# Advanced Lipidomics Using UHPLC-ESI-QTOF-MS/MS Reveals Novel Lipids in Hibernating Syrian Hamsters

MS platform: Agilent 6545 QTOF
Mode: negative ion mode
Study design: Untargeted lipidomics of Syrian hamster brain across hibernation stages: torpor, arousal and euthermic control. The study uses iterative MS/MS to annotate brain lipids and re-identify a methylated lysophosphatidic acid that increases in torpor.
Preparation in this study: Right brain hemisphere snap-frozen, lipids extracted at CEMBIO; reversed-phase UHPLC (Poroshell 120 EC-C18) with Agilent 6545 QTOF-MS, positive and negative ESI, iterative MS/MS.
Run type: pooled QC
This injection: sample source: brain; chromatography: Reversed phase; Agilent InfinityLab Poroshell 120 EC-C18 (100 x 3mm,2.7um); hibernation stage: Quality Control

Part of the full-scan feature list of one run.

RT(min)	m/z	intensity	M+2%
11.09	895.576	8.7e2	-
11.09	843.611	8.3e2	-
11.10	455.278	1.3e3	-
11.11	470.277	3.6e3	-
11.11	844.579	1.9e3	-
11.11	785.509	1.1e3	-
11.11	199.097	8.0e2	-
11.11	381.245	7.7e2	-
11.12	841.603	4.0e3	-
11.12	867.604	9.1e2	-
11.13	886.614	4.5e3	-
11.13	443.259	1.5e3	-
11.13	213.185	8.7e2	-
11.14	521.274	1.9e3	-
11.14	1098.625	9.5e2	-
11.14	817.560	9.3e2	-
11.14	845.581	9.2e2	-
11.14	1016.623	2.8e3	-
11.14	818.619	9.9e2	-
11.14	1140.613	8.3e2	-
11.15	468.281	5.9e3	-
11.15	994.641	4.2e3	24
11.15	934.619	2.5e3	-
11.15	187.097	1.4e3	-
11.15	519.282	1.3e3	-
11.15	854.579	1.2e3	-
11.15	1038.563	1.1e3	49
11.15	1472.147	9.9e2	65
11.16	852.617	5.4e3	-
11.16	768.553	4.8e3	-
11.16	850.546	2.6e3	85
11.16	957.563	1.5e3	-
11.16	1096.805	1.4e3	-
11.16	1077.838	1.2e3	-
11.17	874.557	6.3e3	-
11.17	855.632	5.6e3	-
11.17	816.617	5.5e3	-
11.17	898.676	3.8e3	22
11.17	1062.820	2.1e3	33
11.17	441.261	1.8e3	-
11.17	700.584	1.5e3	-
11.17	815.616	1.4e3	-
11.17	869.647	1.2e3	-
11.17	482.298	1.2e3	-
11.17	703.567	9.3e2	-
11.17	900.564	9.0e2	-
11.17	1083.793	8.3e2	-
11.17	157.122	8.2e2	-
11.18	902.565	5.7e3	26
11.18	870.644	4.3e3	17
11.18	1048.805	2.3e3	27
11.18	299.258	1.2e3	-
11.18	232.170	8.4e2	-
11.19	956.560	2.5e3	-
11.19	1076.834	2.0e3	-
11.19	997.012	1.5e3	-
11.19	1090.847	1.1e3	-
11.19	132.922	1.0e3	-
11.19	306.218	9.7e2	-
11.19	1111.823	9.6e2	-
11.19	806.987	9.3e2	-
11.19	790.310	8.1e2	-
11.19	126.057	1.9e3	-
11.19	1082.789	1.4e3	-
11.19	1137.559	8.1e2	-
11.19	194.081	8.0e2	-
11.20	974.558	1.1e3	-
11.20	1103.855	1.1e3	-
11.20	838.578	9.6e2	-
11.20	923.694	9.0e2	-
11.20	221.153	8.0e2	-
11.20	270.251	8.0e2	-
11.21	1498.165	6.1e3	48
11.21	1110.819	1.2e3	-
11.21	1136.836	1.1e3	-
11.21	893.526	1.0e3	-
11.21	599.345	7.9e2	-
11.22	842.631	4.8e3	17
11.22	881.648	4.6e3	-
11.22	924.692	3.0e3	20
11.22	1054.555	2.7e3	22
11.22	1020.656	2.6e3	-
11.22	1074.821	2.3e3	-
11.22	648.286	2.2e3	-
11.22	960.634	1.6e3	-
11.22	1122.820	1.6e3	35
11.22	1042.638	1.6e3	-
11.22	880.593	1.2e3	-
11.22	812.527	1.2e3	-
11.22	1136.557	1.1e3	-
11.22	756.554	1.0e3	-
11.22	895.662	9.7e2	-
11.22	1080.901	8.0e2	-
11.22	710.565	7.9e2	-
11.23	972.552	6.5e3	-
11.23	928.582	5.0e3	-
11.23	896.659	4.6e3	-
11.23	876.559	2.4e3	81
11.23	1088.836	2.0e3	-
11.23	1102.852	1.5e3	-
